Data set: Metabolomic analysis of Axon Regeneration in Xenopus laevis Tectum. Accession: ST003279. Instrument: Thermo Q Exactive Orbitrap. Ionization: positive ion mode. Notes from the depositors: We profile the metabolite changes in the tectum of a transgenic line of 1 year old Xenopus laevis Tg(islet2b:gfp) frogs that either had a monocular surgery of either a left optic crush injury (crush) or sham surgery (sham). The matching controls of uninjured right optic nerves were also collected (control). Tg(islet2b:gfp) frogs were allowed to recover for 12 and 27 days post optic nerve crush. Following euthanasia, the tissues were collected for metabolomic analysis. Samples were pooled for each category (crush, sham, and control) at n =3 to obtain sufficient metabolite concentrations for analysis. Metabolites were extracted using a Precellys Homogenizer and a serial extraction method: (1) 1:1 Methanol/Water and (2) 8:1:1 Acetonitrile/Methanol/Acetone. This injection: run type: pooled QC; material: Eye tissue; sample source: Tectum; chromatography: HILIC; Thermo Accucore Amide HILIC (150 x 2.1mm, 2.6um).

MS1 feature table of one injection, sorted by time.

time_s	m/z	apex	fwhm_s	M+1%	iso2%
137	91.054	3.0e5	5	-	-
137	338.260	3.0e5	10	-	-
137	336.273	3.0e5	7	-	-
137	342.211	2.9e5	4	-	-
137	585.286	2.9e5	5	-	-
137	334.286	2.9e5	5	-	-
137	742.447	2.8e5	4	-	-
137	286.309	2.7e5	6	-	-
137	752.513	2.7e5	4	-	-
137	629.312	2.6e5	12	-	-
137	508.580	2.6e5	14	-	-
137	483.164	2.5e5	6	-	-
137	717.365	2.4e5	7	-	-
137	159.112	2.4e5	7	-	-
137	328.320	2.4e5	5	-	-
137	285.327	2.3e5	14	-	-
137	127.123	2.3e5	5	-	-
137	330.314	2.2e5	9	-	-
137	119.118	2.2e5	6	-	-
137	472.362	2.2e5	13	-	-
137	372.258	2.2e5	4	-	-
137	71.082	2.2e5	5	-	-
137	786.474	2.1e5	5	-	-
137	480.288	2.1e5	5	-	-
137	322.134	2.1e5	5	-	-
137	462.297	2.1e5	5	-	-
137	506.323	2.0e5	5	-	-
137	160.133	2.0e5	5	-	-
137	149.082	1.9e5	76	-	-
137	272.277	1.8e5	15	-	-
137	136.059	1.8e5	10	-	-
137	130.122	1.8e5	4	-	-
137	277.113	1.8e5	7	-	-
137	326.216	1.7e5	6	-	-
137	336.310	1.7e5	6	-	-
137	101.108	1.7e5	6	-	-
137	141.102	1.7e5	12	-	-
137	369.350	1.7e5	13	-	-
137	464.345	1.6e5	14	-	-
137	129.102	1.6e5	17	-	-
137	280.190	1.6e5	13	-	-
137	697.952	1.6e5	7	-	-
137	99.055	1.6e5	20	-	-
137	174.148	1.6e5	14	-	-
137	380.336	1.5e5	7	-	-
137	796.538	1.4e5	16	-	-
137	272.294	1.4e5	8	-	-
137	422.319	1.4e5	13	-	-
137	241.183	1.4e5	12	-	-
137	126.128	1.4e5	4	-	-
137	550.264	1.4e5	14	-	-
137	566.362	1.3e5	10	-	-
137	134.080	1.3e5	7	-	-
137	474.290	1.3e5	16	-	-
137	214.216	1.3e5	7	-	-
137	87.706	1.3e5	13	-	-
137	286.292	1.2e5	6	-	-
137	550.627	1.2e5	7	-	-
137	326.253	1.2e5	6	-	-
137	130.086	1.2e5	7	-	-
137	286.273	1.1e5	10	-	-
137	150.127	1.0e5	10	-	-
137	299.268	1.0e5	7	-	-
137	145.133	1.0e5	5	-	-
137	254.159	9.9e4	9	-	-
137	72.489	9.8e4	12	-	-
137	444.307	9.8e4	14	-	-
137	680.478	9.7e4	13	-	-
137	200.164	9.4e4	19	-	-
137	271.115	9.2e4	16	-	-
137	122.071	8.8e4	17	-	-
137	75.094	8.7e4	12	-	-
137	215.125	8.6e4	10	-	-
137	418.270	8.4e4	19	-	-
137	258.206	8.4e4	5	-	-
139	100.087	7.4e5	24	-	-
139	77.071	1.3e5	59	-	-
139	240.143	6.7e4	67	-	-
140	84.058	7.3e5	13	-	-
140	71.024	5.6e5	130	-	-
140	120.056	3.0e5	185	-	-
140	139.069	1.2e5	50	-	-
140	160.096	5.8e4	46	-	-
141	205.143	6.8e4	19	-	-
142	332.340	1.4e5	8	-	-
142	278.232	1.4e5	34	-	-
142	94.065	1.1e5	52	-	-
142	732.551	8.3e4	30	-	-
142	226.128	8.0e4	22	-	-
142	192.122	7.6e4	19	-	-
142	164.091	7.3e4	22	-	-
143	224.185	1.0e5	17	-	-
143	178.107	5.3e4	13	-	-
144	96.064	5.8e5	37	-	-
144	134.080	7.8e4	8	-	-
144	347.129	7.2e4	25	-	-
146	69.045	1.1e6	10	-	-
146	160.133	1.1e5	26	-	-
146	172.169	1.0e5	9	-	-
146	597.338	9.7e4	22	-	-
